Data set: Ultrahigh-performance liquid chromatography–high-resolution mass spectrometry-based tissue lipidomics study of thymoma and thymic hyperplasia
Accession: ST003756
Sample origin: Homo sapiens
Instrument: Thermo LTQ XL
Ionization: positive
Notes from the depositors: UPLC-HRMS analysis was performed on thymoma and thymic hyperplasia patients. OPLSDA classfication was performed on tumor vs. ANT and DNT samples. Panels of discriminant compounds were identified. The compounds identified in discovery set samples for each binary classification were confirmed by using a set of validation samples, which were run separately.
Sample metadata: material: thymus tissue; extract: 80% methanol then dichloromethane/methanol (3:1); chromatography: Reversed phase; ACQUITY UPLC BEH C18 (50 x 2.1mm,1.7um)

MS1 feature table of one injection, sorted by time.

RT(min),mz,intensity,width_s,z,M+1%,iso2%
1.00,693.131,3.4e3,6,-,-,-
1.00,906.943,2.8e3,7,-,-,-
1.01,617.597,3.4e4,9,1,38,-
1.01,351.323,2.3e4,5,-,-,-
1.01,302.246,2.3e4,7,1,14,-
1.01,415.042,1.9e4,5,-,-,-
1.01,364.216,1.6e4,7,-,-,-
1.01,190.126,1.1e4,5,-,-,-
1.01,318.220,7.7e3,6,-,-,-
1.01,456.289,6.9e3,8,-,-,-
1.01,417.039,6.2e3,8,-,-,-
1.01,333.300,6.1e3,6,-,-,-
1.01,258.222,6.0e3,9,-,-,-
1.01,442.347,5.9e3,7,-,-,-
1.01,429.368,5.7e3,20,-,-,-
1.01,308.044,4.4e3,4,-,-,-
1.01,161.071,4.1e3,31,-,-,-
1.01,650.438,4.0e3,7,-,-,-
1.01,139.123,4.0e3,10,-,-,-
1.01,964.644,3.6e3,8,2,89,-
1.01,371.101,3.1e3,7,-,-,-
1.01,439.426,2.9e3,4,-,-,-
1.03,380.352,1.5e4,8,-,-,-
1.03,408.292,1.3e4,6,-,-,-
1.03,198.163,1.1e4,7,-,-,-
1.03,634.430,7.9e3,5,3,59,-
1.03,530.404,7.0e3,6,-,-,-
1.03,582.206,6.3e3,6,-,-,-
1.03,530.211,5.6e3,8,-,-,-
1.03,649.438,5.0e3,9,3,77,-
1.03,672.525,4.4e3,7,-,-,-
1.03,370.368,4.2e3,5,-,-,-
1.03,289.274,3.4e3,8,-,-,-
1.03,899.617,3.2e3,4,-,-,-
1.03,678.454,3.2e3,8,3,150,-
1.03,384.311,3.1e3,6,-,-,-
1.03,716.550,3.1e3,6,-,-,-
1.03,294.316,3.0e3,5,-,-,-
1.05,270.281,2.4e4,7,-,-,-
1.05,325.322,2.0e4,9,-,-,-
1.05,382.332,1.6e4,29,1,24,54
1.05,115.123,1.5e4,8,-,-,-
1.05,376.319,1.2e4,10,1,22,-
1.05,306.301,1.0e4,9,-,-,-
1.05,628.499,6.1e3,7,-,-,-
1.05,172.116,3.7e3,7,-,-,-
1.05,384.935,3.6e3,4,-,-,-
1.05,117.138,3.5e3,7,-,-,-
1.05,605.079,3.3e3,5,-,-,-
1.05,146.118,3.1e3,11,-,-,-
1.06,130.159,3.7e4,18,-,-,-
1.06,103.123,2.2e4,20,-,-,-
1.06,340.394,1.8e4,11,1,18,-
1.06,436.342,1.7e4,18,1,26,-
1.06,549.571,1.2e4,4,-,-,-
1.06,584.472,7.4e3,8,-,-,-
1.06,942.627,6.8e3,9,2,121,-
1.06,378.358,5.9e3,9,-,-,-
1.06,236.113,5.0e3,22,-,-,-
1.06,620.088,3.8e3,5,-,-,-
1.06,312.017,3.6e3,7,-,-,-
1.06,212.150,3.5e3,8,-,-,-
1.06,339.333,3.3e3,16,-,-,-
1.06,172.064,2.8e3,7,-,-,-
1.08,116.143,3.9e4,26,-,-,-
1.08,653.655,2.2e4,8,1,45,-
1.08,496.419,1.3e4,9,1,17,-
1.08,540.445,1.2e4,8,-,-,-
1.08,898.602,1.1e4,7,2,109,-
1.08,920.613,8.0e3,7,2,104,-
1.08,200.032,7.5e3,5,-,-,-
1.08,388.393,6.3e3,31,-,-,-
1.08,269.227,6.2e3,4,-,-,-
1.08,270.331,5.6e3,6,-,-,-
1.08,270.327,4.9e3,5,-,-,-
1.08,623.644,3.8e3,4,-,-,-
1.10,535.518,2.3e4,4,-,-,-
1.10,374.363,1.5e4,7,-,-,-
1.10,854.575,1.3e4,7,2,110,-
1.10,876.586,1.2e4,7,2,126,-
1.10,832.560,9.6e3,8,2,133,-
1.10,610.460,7.9e3,5,-,-,-
1.10,411.394,7.3e3,9,-,-,-
1.10,434.323,6.3e3,25,-,-,-
1.10,564.396,6.2e3,8,-,-,-
1.10,338.378,6.0e3,17,-,-,-
1.10,899.602,5.1e3,4,-,-,-
1.11,810.547,1.2e4,10,2,68,-
1.11,452.394,1.1e4,10,1,28,-
1.11,655.634,9.5e3,6,1,37,-
1.11,832.573,7.1e3,6,2,90,-
1.11,372.347,4.3e3,6,-,-,-
1.11,368.316,3.8e3,10,-,-,-
1.11,603.541,3.7e3,7,-,-,-
1.11,404.313,3.6e3,17,-,-,-
1.11,218.061,3.1e3,8,-,-,-
1.13,568.427,3.0e4,8,1,45,-
1.13,356.389,2.4e4,7,1,25,-
1.13,191.143,6.0e3,10,-,-,-
1.13,408.297,2.9e3,6,-,-,-
1.15,551.587,1.9e4,5,1,41,-
1.15,227.212,1.6e4,9,-,-,-
1.15,258.280,8.7e3,9,-,-,-
1.15,810.558,8.2e3,9,1,55,-
1.15,273.291,7.6e3,7,-,-,-
1.15,846.673,7.3e3,10,1,81,-
1.15,356.316,6.6e3,37,-,-,-
1.15,551.427,6.0e3,6,-,-,-
1.15,565.416,5.7e3,6,-,-,-
1.15,282.300,5.6e3,10,-,-,-
1.15,425.285,5.5e3,9,-,-,-
1.15,597.514,4.2e3,5,-,-,-
1.15,584.420,3.5e3,13,-,-,-
1.15,296.331,2.8e3,7,-,-,-
1.16,665.576,2.5e4,8,1,49,-
1.16,105.042,2.3e4,8,-,-,-
1.16,282.286,2.0e4,12,-,-,-
1.16,398.435,1.7e4,6,1,13,-
1.16,198.166,1.4e4,11,-,-,-
1.16,586.535,8.6e3,8,-,-,-
1.16,320.235,8.3e3,9,-,-,-
1.16,288.287,7.5e3,6,-,-,-
1.16,679.519,7.5e3,8,-,-,-
1.16,918.744,7.5e3,6,-,-,-
1.16,429.544,6.5e3,19,-,-,-
1.16,398.362,6.3e3,8,-,-,-
1.16,163.148,5.6e3,9,-,-,-
1.16,282.298,5.4e3,6,-,-,-
1.16,272.223,5.2e3,10,-,-,-
1.16,282.306,4.7e3,7,-,-,-
1.16,935.739,4.6e3,5,-,-,-
1.16,789.673,4.4e3,9,-,-,-
1.16,172.076,3.9e3,9,-,-,-
1.16,434.219,3.6e3,11,-,-,-
1.16,378.409,3.3e3,5,-,-,-
1.16,370.331,2.9e3,11,-,-,-
1.18,549.409,3.7e4,8,1,32,-
1.18,623.529,3.6e4,7,1,32,-
1.18,567.419,1.5e4,8,-,-,-
1.18,444.362,1.4e4,13,-,-,-
1.18,472.356,1.2e4,11,1,29,-
1.18,631.525,9.7e3,8,1,56,-
1.18,200.030,9.2e3,20,-,-,-
1.18,270.244,8.6e3,10,-,-,-
1.18,350.254,8.4e3,13,-,-,-
1.18,813.498,8.4e3,8,-,-,-
1.18,788.534,8.4e3,10,2,95,-
1.18,226.181,8.4e3,9,-,-,-
1.18,928.775,7.1e3,7,1,77,-
1.18,524.370,7.1e3,10,-,-,-
1.18,445.366,7.0e3,14,-,-,-
1.18,651.524,6.4e3,7,-,-,-
1.18,766.521,5.6e3,12,2,108,-
1.18,439.425,5.4e3,5,-,-,-
1.18,723.661,4.9e3,7,-,-,-
1.18,771.643,4.9e3,6,-,-,-
1.18,488.393,4.5e3,41,-,-,-
1.18,693.573,4.5e3,6,-,-,-
1.18,618.542,3.6e3,16,-,-,-
1.18,209.178,3.4e3,5,-,-,-
1.18,315.585,3.1e3,24,-,-,-
1.18,241.619,3.0e3,21,-,-,-
1.20,917.786,4.0e4,7,1,60,17
1.20,647.502,2.1e4,8,1,44,-
1.20,667.598,1.8e4,7,1,40,-
1.20,352.394,1.6e4,7,1,24,-
1.20,227.165,1.6e4,11,-,-,-
1.20,532.227,1.4e4,10,-,-,-
1.20,209.154,1.2e4,13,-,-,-
1.20,912.800,1.0e4,7,1,46,-
1.20,769.664,8.5e3,8,1,52,-
1.20,966.469,4.5e3,17,-,-,-
1.20,410.245,4.5e3,11,-,-,-
1.20,482.323,4.5e3,7,-,-,-
1.20,402.315,4.4e3,9,-,-,-
1.20,140.890,3.9e3,8,-,-,-
1.20,161.107,3.6e3,10,-,-,-
1.20,211.169,3.6e3,8,-,-,-
1.21,386.326,3.9e4,7,1,22,-
1.21,458.305,2.6e4,11,1,20,-
1.21,424.282,2.5e4,9,-,-,-
1.21,585.532,2.4e4,8,-,-,-
1.21,173.133,2.2e4,9,-,-,-
1.21,688.369,2.0e4,7,1,42,-
1.21,198.162,1.3e4,5,-,-,-
1.21,364.342,1.0e4,9,-,-,-
1.21,433.284,9.6e3,8,1,25,-
1.21,438.240,8.9e3,11,-,-,-
1.21,682.519,7.5e3,6,-,-,-
1.21,767.685,7.0e3,10,-,-,-
1.21,564.573,6.6e3,8,-,-,-
1.21,338.333,6.1e3,11,-,-,-
1.21,744.507,5.8e3,12,2,95,-
1.21,398.248,5.7e3,13,-,-,-
1.21,554.209,5.6e3,8,-,-,-
1.21,800.111,5.4e3,17,-,-,-
1.21,500.209,4.3e3,12,-,-,-
1.21,864.296,4.1e3,5,-,-,-
1.21,472.216,3.0e3,6,-,-,-
1.21,265.247,2.9e3,8,-,-,-
